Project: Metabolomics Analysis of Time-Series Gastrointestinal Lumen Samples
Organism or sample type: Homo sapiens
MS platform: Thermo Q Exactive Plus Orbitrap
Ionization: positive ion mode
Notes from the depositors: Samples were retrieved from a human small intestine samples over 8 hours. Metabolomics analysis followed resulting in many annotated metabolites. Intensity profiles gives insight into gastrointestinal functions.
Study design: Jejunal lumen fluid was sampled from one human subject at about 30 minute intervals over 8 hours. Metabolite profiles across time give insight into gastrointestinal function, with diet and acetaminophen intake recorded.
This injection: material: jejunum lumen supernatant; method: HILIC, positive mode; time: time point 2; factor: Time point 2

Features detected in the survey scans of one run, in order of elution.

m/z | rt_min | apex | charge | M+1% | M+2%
125.0712 | 1.76 | 7.3e5 | - | - | -
138.0916 | 1.76 | 7.3e5 | 1 | 11 | -
240.1809 | 1.77 | 4.9e5 | - | - | -
332.3318 | 1.77 | 7.6e5 | 1 | 21 | -
118.0864 | 1.77 | 5.5e5 | - | - | -
344.2287 | 1.78 | 8.6e5 | 1 | 18 | -
111.0919 | 1.79 | 2.7e5 | - | - | -
214.1188 | 1.79 | 1.8e5 | - | - | -
142.0041 | 1.79 | 1.8e5 | - | - | -
261.0133 | 1.79 | 1.5e5 | - | - | -
102.1279 | 1.80 | 1.3e6 | - | - | -
298.3475 | 1.80 | 1.3e6 | 1 | 19 | -
432.3885 | 1.80 | 2.4e5 | - | - | -
369.2754 | 1.80 | 1.9e5 | - | - | -
182.0693 | 1.80 | 1.5e5 | - | - | -
197.1584 | 1.80 | 1.4e5 | - | - | -
72.0809 | 1.80 | 1.9e5 | - | - | -
230.1030 | 1.80 | 1.7e5 | - | - | -
111.0807 | 1.80 | 1.4e5 | - | - | -
156.1023 | 1.81 | 1.1e6 | 1 | 10 | -
174.1129 | 1.81 | 8.8e5 | 1 | 10 | -
60.0447 | 1.81 | 8.2e5 | - | - | -
219.1708 | 1.81 | 8.1e5 | 1 | 12 | -
388.2550 | 1.81 | 7.1e5 | 1 | 20 | -
128.1072 | 1.81 | 4.5e5 | - | - | -
304.3005 | 1.81 | 4.2e5 | - | - | -
196.0950 | 1.81 | 3.5e5 | - | - | -
139.0756 | 1.81 | 2.8e5 | - | - | -
116.0708 | 1.81 | 2.6e5 | - | - | -
88.1122 | 1.82 | 9.3e5 | - | - | -
110.0967 | 1.82 | 1.5e5 | - | - | -
239.1494 | 1.83 | 1.4e6 | 1 | 13 | -
256.1760 | 1.83 | 8.5e5 | 1 | 12 | -
77.0388 | 1.83 | 1.5e6 | 1 | 7 | -
100.0786 | 1.83 | 1.7e5 | - | - | -
284.3318 | 1.84 | 4.5e5 | 1 | 23 | -
182.0816 | 1.84 | 3.2e5 | - | - | -
432.2813 | 1.86 | 4.4e5 | 1 | 24 | -
214.0329 | 1.87 | 6.4e5 | - | - | -
102.1279 | 1.87 | 1.4e6 | - | - | -
